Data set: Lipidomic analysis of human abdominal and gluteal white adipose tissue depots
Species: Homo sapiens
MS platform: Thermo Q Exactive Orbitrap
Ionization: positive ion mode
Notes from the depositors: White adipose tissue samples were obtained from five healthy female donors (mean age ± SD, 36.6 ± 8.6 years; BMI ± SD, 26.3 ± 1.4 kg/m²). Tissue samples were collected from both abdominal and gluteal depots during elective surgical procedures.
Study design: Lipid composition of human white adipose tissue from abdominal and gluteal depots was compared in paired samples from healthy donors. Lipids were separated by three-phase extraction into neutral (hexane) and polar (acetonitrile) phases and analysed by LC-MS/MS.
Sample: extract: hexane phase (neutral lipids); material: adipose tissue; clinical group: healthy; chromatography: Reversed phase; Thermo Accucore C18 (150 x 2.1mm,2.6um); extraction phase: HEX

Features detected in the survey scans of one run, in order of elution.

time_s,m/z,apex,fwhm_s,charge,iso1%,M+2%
252,371.102,2.2e5,21,-,-,-
252,385.210,1.4e5,198,-,-,-
252,474.307,1.4e5,170,-,-,-
252,836.089,5.2e4,16,-,-,-
255,555.177,3.5e5,21,-,-,-
255,711.506,1.3e5,69,2,80,-
255,497.425,9.8e4,120,-,-,-
255,733.519,8.8e4,75,-,-,-
255,537.151,8.3e4,16,-,-,-
255,385.275,6.1e4,48,-,-,-
255,513.095,5.8e4,128,-,-,-
255,906.776,5.4e4,19,-,-,-
255,385.154,5.2e4,21,-,-,-
255,314.342,5.2e4,19,-,-,-
257,452.395,3.4e5,144,-,-,-
257,689.493,2.1e5,48,2,65,-
257,667.981,1.5e5,107,-,-,-
257,607.096,5.5e4,40,-,-,-
257,369.384,5.4e4,29,-,-,-
257,1008.742,5.3e4,21,-,-,-
260,645.968,1.9e5,93,-,-,-
260,447.848,5.7e4,27,-,-,-
263,602.445,8.3e4,69,-,-,-
263,259.133,6.3e4,48,-,-,-
263,375.844,5.1e4,19,-,-,-
265,384.208,8.5e5,512,-,-,-
265,408.369,3.7e5,67,1,24,-
265,601.440,3.6e5,117,2,73,-
265,623.454,3.5e5,80,2,60,-
265,667.480,2.2e5,107,-,-,-
265,519.712,7.2e4,40,-,-,-
265,866.779,6.4e4,184,-,-,-
268,459.267,5.0e5,11,1,40,-
268,504.324,3.2e5,16,-,-,-
268,645.467,3.1e5,93,-,-,-
268,393.291,1.9e5,16,-,-,-
268,391.342,1.3e5,16,-,-,-
268,964.715,6.8e4,66,-,-,-
268,734.020,6.7e4,61,-,-,-
268,674.413,4.7e4,27,-,-,-
271,557.414,4.0e5,109,2,65,-
271,332.280,7.0e4,26,-,-,-
271,904.622,5.4e4,37,-,-,-
273,407.284,4.8e5,331,-,-,-
273,364.343,4.4e5,13,-,-,-
273,579.428,4.2e5,93,2,63,-
273,363.293,2.6e5,109,1,20,-
273,347.316,2.5e5,13,-,-,-
273,548.729,1.6e5,72,-,-,-
276,519.044,2.3e5,75,-,-,-
276,813.574,1.5e5,77,1,39,-
276,792.564,8.3e4,67,-,-,-
276,536.406,6.5e4,21,-,-,-
276,857.600,6.3e4,24,-,-,-
279,535.401,4.1e5,96,2,56,-
279,408.309,1.9e5,69,-,-,-
279,770.551,1.5e5,67,-,-,-
279,577.745,1.3e5,56,3,83,-
279,836.735,7.4e4,147,-,-,-
281,513.388,3.3e5,107,2,65,-
281,491.375,3.3e5,115,-,-,-
281,356.910,1.7e5,772,-,-,-
281,548.394,1.7e5,83,-,-,-
281,270.280,1.5e5,74,-,-,-
281,325.272,1.5e5,19,-,-,-
281,320.316,1.4e5,26,-,-,-
281,385.235,1.1e5,72,-,-,-
284,303.290,3.4e5,13,-,-,-
284,563.404,1.3e5,64,-,-,-
284,408.286,8.2e4,160,-,-,-
284,549.063,8.2e4,50,-,-,-
284,294.939,6.6e4,37,-,-,-
284,391.830,6.3e4,187,-,-,-
286,533.719,2.0e5,85,-,-,-
286,341.398,1.3e5,125,-,-,-
286,920.689,8.9e4,69,-,-,-
286,862.786,6.0e4,227,-,-,-
286,488.359,5.8e4,40,-,-,-
286,414.322,5.6e4,29,-,-,-
289,704.512,3.7e5,77,-,-,-
289,726.525,2.8e5,67,-,-,-
289,770.049,2.7e5,88,-,-,-
289,491.877,1.6e5,77,-,-,-
289,469.863,1.1e5,88,-,-,-
289,282.280,9.5e4,139,-,-,-
289,592.755,8.4e4,35,-,-,-
289,500.395,6.8e4,29,-,-,-
289,499.080,6.3e4,187,-,-,-
289,436.871,6.0e4,26,-,-,-
292,748.036,4.6e5,72,-,-,-
292,363.252,1.9e5,13,-,-,-
292,356.279,1.2e5,24,-,-,-
292,414.183,1.1e5,477,-,-,-
292,668.547,6.3e4,21,-,-,-
294,362.298,5.9e5,16,2,48,-
294,876.663,1.2e5,72,-,-,-
294,528.427,7.2e4,42,-,-,-
294,427.390,6.9e4,37,-,-,-
294,385.873,6.6e4,40,-,-,-
294,342.374,6.5e4,64,-,-,-
294,363.871,6.3e4,221,-,-,-
294,482.857,6.2e4,32,-,-,-
294,527.368,6.0e4,19,-,-,-
297,519.375,3.5e5,24,-,-,-
297,723.589,2.8e5,19,-,-,-
297,469.362,2.0e5,88,-,-,-
297,504.368,1.5e5,43,-,-,-
297,447.348,1.5e5,104,-,-,-
297,832.637,1.3e5,96,-,-,-
297,431.384,1.3e5,56,-,-,-
297,835.587,9.0e4,67,2,120,-
297,640.587,7.8e4,213,-,-,-
297,358.151,7.1e4,205,-,-,-
300,681.495,1.3e6,77,-,-,-
300,704.010,8.1e5,83,1,15,-
300,340.285,2.3e5,14,-,-,-
300,791.561,2.3e5,72,2,83,-
300,638.974,1.7e5,75,-,-,-
300,814.076,1.6e5,61,-,-,-
300,563.070,1.6e5,80,-,-,-
300,656.531,1.1e5,72,-,-,-
300,865.769,8.0e4,66,-,-,-
300,422.385,7.4e4,107,-,-,-
300,578.413,7.3e4,13,-,-,-
300,505.036,6.8e4,21,-,-,-
302,660.486,5.1e5,69,-,-,-
302,660.987,1.7e5,75,-,-,-
302,744.584,1.4e5,83,-,-,-
302,612.504,1.1e5,67,-,-,-
302,458.421,1.0e5,19,-,-,-
302,368.220,1.0e5,256,-,-,-
302,337.216,5.9e4,35,-,-,-
305,594.446,5.9e5,72,-,-,-
305,340.394,4.6e5,123,-,-,-
305,769.548,3.6e5,75,-,-,-
305,534.053,1.8e5,69,3,57,-
305,788.610,1.4e5,75,-,-,-
305,749.040,9.4e4,21,-,-,-
305,412.416,8.9e4,16,-,-,-
305,279.180,7.0e4,248,-,-,-
308,747.535,5.6e5,69,1,39,-
308,616.961,1.8e5,64,-,-,-
308,700.558,1.3e5,88,-,-,-
308,395.389,1.1e5,24,-,-,-
308,490.375,1.0e5,126,-,-,-
308,499.080,8.3e4,19,-,-,-
311,703.509,9.9e5,80,-,-,-
311,725.522,8.2e5,77,2,87,-
311,317.305,1.9e5,13,-,-,-
311,504.703,1.6e5,51,-,-,-
311,727.026,1.2e5,77,-,-,-
311,1168.852,1.1e5,67,-,-,-
311,298.311,1.0e5,19,-,-,-
311,308.280,7.1e4,256,-,-,-
313,628.196,1.1e6,16,1,55,38
313,378.358,1.0e5,99,-,-,-
313,442.126,1.0e5,480,-,-,-
313,432.332,7.5e4,54,-,-,-
313,644.496,7.1e4,46,-,-,-
316,681.997,1.0e6,69,2,47,-
316,594.948,1.9e5,67,-,-,-
316,444.442,1.9e5,30,-,-,-
316,357.300,6.6e4,22,-,-,-
321,310.311,3.1e5,16,-,-,-
321,1080.799,2.0e5,62,-,-,-
321,1124.826,1.5e5,64,-,-,-
321,659.288,9.9e4,133,-,-,-
321,602.429,9.3e4,43,-,-,-
324,288.922,5.5e5,798,-,-,-
324,328.321,1.7e5,166,-,-,-
324,550.921,1.2e5,64,-,-,-
324,518.406,1.1e5,272,-,-,-
327,505.391,1.4e6,64,-,-,-
327,978.667,8.9e5,8,-,-,-
327,483.879,5.9e5,62,-,-,-
327,414.868,1.0e5,550,-,-,-
327,263.237,9.1e4,424,-,-,-
327,456.141,7.2e4,195,-,-,-
327,674.413,6.2e4,35,-,-,-
329,593.945,1.4e6,72,-,-,-
329,568.479,1.5e5,80,-,-,-
329,363.229,1.1e5,248,-,-,-
329,725.613,1.1e5,331,-,-,-
329,373.900,1.0e5,451,-,-,-
329,1125.830,9.4e4,56,-,-,-
329,296.231,8.7e4,309,-,-,-
329,285.243,8.3e4,19,-,-,-
332,803.544,1.3e6,11,1,56,-
332,422.327,1.0e6,30,1,38,-
332,454.294,7.5e5,16,1,25,-
332,450.358,3.5e5,43,-,-,-
332,261.149,2.9e5,13,-,-,-
332,473.325,2.6e5,13,-,-,-
332,798.591,2.2e5,19,-,-,-
332,481.255,1.8e5,13,-,-,-
332,524.453,1.7e5,83,-,-,-
332,474.380,1.7e5,158,-,-,-
332,480.369,1.6e5,21,-,-,-
332,305.913,1.6e5,430,-,-,-
332,688.499,9.5e4,27,-,-,-
